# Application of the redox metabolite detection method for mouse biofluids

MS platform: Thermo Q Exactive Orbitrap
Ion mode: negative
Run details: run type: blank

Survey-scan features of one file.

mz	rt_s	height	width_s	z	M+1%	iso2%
341.196	183	1.6e4	14	-	-	-
173.958	183	1.5e4	8	-	-	-
240.059	183	1.3e4	13	-	-	-
336.899	183	1.3e4	11	-	-	-
74.025	183	1.2e4	6	-	-	-
259.921	183	1.2e4	6	-	-	-
348.883	183	1.2e4	9	-	-	-
125.024	184	2.0e4	30	-	-	-
250.152	184	2.0e4	9	-	-	-
102.064	184	1.7e4	15	-	-	-
78.967	184	1.6e4	23	-	-	-
212.075	184	1.6e4	11	-	-	-
72.970	184	1.5e4	6	-	-	-
85.004	184	1.4e4	11	-	-	-
137.061	184	1.2e4	6	-	-	-
134.047	186	2.6e4	9	-	-	-
141.056	186	2.5e4	9	-	-	-
191.129	186	2.0e4	12	-	-	-
201.077	186	1.6e4	12	-	-	-
167.108	186	1.6e4	9	-	-	-
159.973	186	1.5e4	9	-	-	-
353.343	186	1.3e4	5	-	-	-
305.249	186	1.2e4	6	-	-	-
251.148	186	1.2e4	12	-	-	-
172.970	186	1.2e4	9	-	-	-
213.015	187	2.0e4	27	-	-	-
125.097	187	1.9e4	17	-	-	-
206.163	187	1.6e4	20	-	-	-
186.115	187	1.4e4	8	-	-	-
215.093	187	1.3e4	9	-	-	-
132.929	189	2.7e4	32	-	-	-
267.144	189	1.9e4	5	-	-	-
251.096	189	1.9e4	13	-	-	-
123.009	189	1.8e4	24	-	-	-
112.040	189	1.7e4	42	-	-	-
140.072	189	1.4e4	9	-	-	-
228.075	189	1.3e4	9	-	-	-
94.030	189	1.3e4	6	-	-	-
97.041	189	1.3e4	6	-	-	-
116.072	189	1.3e4	18	-	-	-
403.264	189	1.3e4	3	-	-	-
321.896	190	1.6e4	11	-	-	-
262.907	190	1.2e4	12	-	-	-
149.995	192	2.0e4	18	-	-	-
239.129	192	1.8e4	21	-	-	-
181.087	192	1.6e4	23	-	-	-
358.881	192	1.3e4	23	-	-	-
327.190	192	1.2e4	22	-	-	-
130.095	193	2.4e4	41	-	-	-
143.035	193	2.0e4	57	-	-	-
152.044	193	1.8e4	17	-	-	-
83.050	193	1.2e4	6	-	-	-
234.150	193	1.1e4	12	-	-	-
134.047	195	2.6e4	9	-	-	-
123.056	195	2.3e4	12	-	-	-
197.082	195	1.7e4	8	-	-	-
250.948	195	1.6e4	6	-	-	-
253.144	195	1.4e4	9	-	-	-
285.271	195	1.4e4	6	-	-	-
214.190	195	1.3e4	6	-	-	-
80.012	195	1.3e4	14	-	-	-
348.883	195	1.3e4	7	-	-	-
291.160	195	1.2e4	21	-	-	-
153.056	195	1.2e4	9	-	-	-
153.092	196	2.7e4	45	-	-	-
121.066	196	1.6e4	30	-	-	-
153.031	196	1.6e4	12	-	-	-
350.871	196	1.5e4	6	-	-	-
315.058	196	1.5e4	15	-	-	-
167.108	196	1.4e4	9	-	-	-
225.149	198	1.9e4	8	-	-	-
400.868	198	1.8e4	24	-	-	-
381.232	198	1.6e4	9	-	-	-
151.051	198	1.4e4	14	-	-	-
130.087	198	1.2e4	8	-	-	-
75.045	198	1.2e4	11	-	-	-
132.868	199	2.5e4	14	-	-	-
89.061	199	2.2e4	38	-	-	-
183.139	199	1.8e4	17	-	-	-
94.038	199	1.8e4	8	-	-	-
315.291	199	1.8e4	8	-	-	-
126.020	199	1.6e4	20	-	-	-
295.228	199	1.5e4	6	-	-	-
259.921	199	1.5e4	9	-	-	-
127.004	199	1.3e4	8	-	-	-
188.093	199	1.2e4	6	-	-	-
201.113	201	2.5e4	15	-	-	-
192.103	201	2.0e4	26	-	-	-
167.058	201	1.6e4	26	-	-	-
182.964	201	1.5e4	6	-	-	-
167.071	201	1.3e4	15	-	-	-
187.061	202	2.5e4	97	-	-	-
138.942	202	2.1e4	9	-	-	-
372.066	202	1.8e4	16	-	-	-
121.041	202	1.7e4	18	-	-	-
130.051	202	1.4e4	11	-	-	-
219.940	202	1.3e4	21	-	-	-
215.093	202	1.2e4	12	-	-	-
72.970	202	1.2e4	9	-	-	-
267.144	204	1.2e4	3	-	-	-
